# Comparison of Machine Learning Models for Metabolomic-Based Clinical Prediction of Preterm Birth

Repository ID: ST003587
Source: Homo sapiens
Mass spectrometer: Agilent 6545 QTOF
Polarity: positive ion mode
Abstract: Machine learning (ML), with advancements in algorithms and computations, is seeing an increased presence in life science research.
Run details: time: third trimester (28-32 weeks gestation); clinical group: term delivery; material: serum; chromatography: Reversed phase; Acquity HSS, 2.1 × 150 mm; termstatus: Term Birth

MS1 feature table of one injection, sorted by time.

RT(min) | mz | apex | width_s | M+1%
9.59 | 622.890 | 1.8e3 | 12 | 40
9.59 | 623.420 | 6.4e2 | 10 | -
9.59 | 458.811 | 2.4e3 | 11 | 18
9.59 | 291.646 | 1.8e3 | 5 | -
9.59 | 462.292 | 1.3e3 | 11 | -
9.59 | 619.910 | 9.4e2 | 12 | -
9.60 | 373.197 | 2.4e3 | 5 | 28
9.61 | 622.389 | 2.9e3 | 11 | -
9.61 | 450.297 | 1.2e3 | 12 | 49
9.61 | 459.312 | 1.2e3 | 10 | -
9.61 | 620.412 | 6.6e2 | 12 | -
9.62 | 168.578 | 1.1e3 | 4 | -
9.62 | 347.160 | 1.1e3 | 5 | -
9.62 | 347.181 | 6.4e2 | 5 | -
9.63 | 481.276 | 2.4e3 | 4 | 24
9.63 | 899.589 | 1.1e3 | 13 | 44
9.64 | 600.877 | 2.3e3 | 12 | 37
9.64 | 271.136 | 8.0e2 | 6 | -
9.64 | 311.125 | 5.9e2 | 4 | -
9.65 | 258.623 | 2.1e3 | 3 | 44
9.65 | 485.309 | 1.1e3 | 6 | -
9.65 | 313.096 | 9.2e2 | 4 | -
9.65 | 91.007 | 8.6e2 | 76 | -
9.65 | 367.207 | 6.1e2 | 3 | -
9.65 | 500.273 | 3.1e3 | 3 | 25
9.65 | 428.285 | 1.0e3 | 12 | -
9.65 | 335.218 | 7.0e2 | 4 | -
9.65 | 448.289 | 5.7e2 | 4 | -
9.66 | 548.275 | 6.3e2 | 3 | -
9.66 | 425.212 | 2.0e3 | 4 | 24
9.66 | 597.897 | 1.3e3 | 12 | 63
9.67 | 600.375 | 3.8e3 | 11 | -
9.67 | 436.798 | 2.2e3 | 11 | 52
9.67 | 578.864 | 2.6e3 | 14 | 39
9.67 | 524.273 | 1.4e3 | 3 | -
9.67 | 270.623 | 1.1e3 | 3 | -
9.67 | 435.197 | 5.9e2 | 6 | -
9.67 | 403.246 | 5.9e2 | 3 | -
9.68 | 578.391 | 3.5e3 | 9 | 16
9.68 | 589.384 | 6.0e2 | 13 | -
9.68 | 293.150 | 3.3e3 | 2 | 19
9.68 | 334.197 | 2.5e3 | 2 | -
9.68 | 140.068 | 2.3e3 | 2 | -
9.68 | 572.435 | 1.3e3 | 11 | 33
9.68 | 548.377 | 5.8e2 | 4 | -
9.69 | 294.206 | 8.7e2 | 4 | -
9.69 | 500.638 | 8.4e2 | 5 | -
9.69 | 503.322 | 6.3e2 | 6 | -
9.70 | 627.297 | 2.7e3 | 6 | -
9.70 | 575.884 | 1.6e3 | 14 | 61
9.70 | 856.566 | 1.1e3 | 10 | 30
9.70 | 287.632 | 2.0e3 | 6 | 28
9.70 | 303.645 | 8.3e2 | 6 | 35
9.70 | 835.979 | 6.9e2 | 3 | 78
9.70 | 281.643 | 5.8e2 | 6 | -
9.71 | 558.292 | 1.3e3 | 5 | -
9.71 | 271.658 | 9.1e2 | 5 | -
9.71 | 651.425 | 7.3e2 | 3 | 37
9.71 | 483.246 | 6.3e2 | 4 | -
9.71 | 564.304 | 5.8e2 | 6 | -
9.71 | 855.563 | 2.6e3 | 10 | -
9.71 | 548.298 | 2.0e3 | 4 | 58
9.71 | 287.129 | 1.6e3 | 7 | -
9.71 | 546.795 | 1.4e3 | 4 | 89
9.71 | 200.200 | 1.3e3 | 4 | -
9.71 | 621.280 | 1.1e3 | 7 | -
9.71 | 550.803 | 6.0e2 | 4 | -
9.72 | 288.633 | 4.0e3 | 6 | 38
9.72 | 798.977 | 2.1e3 | 3 | 91
9.72 | 604.290 | 1.9e3 | 6 | -
9.72 | 289.631 | 1.6e3 | 6 | 31
9.72 | 619.254 | 8.7e2 | 6 | 33
9.72 | 844.473 | 7.5e2 | 4 | 93
9.73 | 550.301 | 1.1e3 | 5 | -
9.73 | 559.294 | 8.5e2 | 4 | 35
9.73 | 806.581 | 7.1e2 | 10 | -
9.73 | 642.245 | 6.5e2 | 7 | -
9.73 | 255.192 | 2.1e3 | 7 | -
9.73 | 607.400 | 1.1e3 | 4 | 33
9.73 | 810.977 | 1.0e3 | 3 | 88
9.73 | 563.312 | 7.7e2 | 5 | -
9.74 | 551.311 | 3.2e3 | 4 | 56
9.74 | 813.986 | 1.7e3 | 4 | 98
9.75 | 563.374 | 1.8e3 | 4 | 30
9.75 | 634.307 | 6.6e2 | 4 | -
9.75 | 825.984 | 5.8e2 | 4 | 84
9.75 | 567.369 | 1.0e3 | 10 | 58
9.75 | 560.297 | 8.1e2 | 5 | 50
9.76 | 519.348 | 2.8e3 | 4 | -
9.76 | 812.540 | 1.6e3 | 10 | 29
9.76 | 972.576 | 1.3e3 | 3 | 50
9.76 | 628.297 | 8.9e2 | 7 | -
9.76 | 300.633 | 8.8e2 | 6 | -
9.76 | 514.393 | 7.5e2 | 4 | -
9.76 | 545.861 | 6.1e2 | 12 | -
9.77 | 475.322 | 4.0e3 | 4 | 28
9.77 | 426.340 | 7.3e2 | 4 | -
9.78 | 140.068 | 2.1e3 | 4 | -
9.78 | 414.785 | 1.4e3 | 14 | 48
9.78 | 470.367 | 8.4e2 | 4 | -
